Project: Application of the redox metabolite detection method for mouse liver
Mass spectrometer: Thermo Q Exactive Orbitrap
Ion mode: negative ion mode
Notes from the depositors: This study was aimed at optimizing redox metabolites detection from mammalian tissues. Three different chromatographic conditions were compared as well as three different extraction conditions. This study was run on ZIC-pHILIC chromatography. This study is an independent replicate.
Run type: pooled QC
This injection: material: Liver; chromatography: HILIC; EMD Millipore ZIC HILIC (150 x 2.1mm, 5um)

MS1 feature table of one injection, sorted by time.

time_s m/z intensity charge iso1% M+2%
110 153.994 4.6e4 - - -
110 125.901 4.4e4 - - -
110 712.504 4.1e4 - - -
110 151.079 4.0e4 - - -
112 329.252 1.7e5 1 25 -
112 309.283 1.3e5 - - -
112 331.268 5.6e4 - - -
112 738.519 5.3e5 - - -
112 764.536 5.1e5 1 46 -
112 816.553 4.5e5 1 57 -
112 297.156 4.5e5 1 20 -
112 766.552 4.4e5 1 51 -
112 840.555 3.6e5 1 49 -
112 301.221 3.0e5 1 20 -
112 892.586 2.4e5 1 60 -
112 894.600 2.3e5 1 50 25
112 305.252 1.9e5 1 22 -
112 269.251 1.8e5 - - -
112 864.555 1.7e5 1 51 -
112 790.551 1.6e5 1 42 -
112 697.490 1.4e5 1 58 -
112 90.954 1.4e5 - - -
112 422.972 1.3e5 - - -
112 223.030 1.2e5 - - -
112 378.986 1.2e5 - - -
112 890.570 1.0e5 1 60 -
112 307.268 9.4e4 - - -
112 313.081 8.8e4 - - -
112 756.567 8.3e4 - - -
112 93.621 7.8e4 - - -
112 235.124 7.7e4 - - -
112 96.288 7.7e4 - - -
112 91.066 5.9e4 - - -
112 536.510 5.5e4 - - -
112 309.226 5.3e4 - - -
112 435.963 5.1e4 - - -
112 507.279 4.7e4 - - -
112 310.181 4.4e4 - - -
112 285.225 4.3e4 - - -
112 226.011 4.2e4 - - -
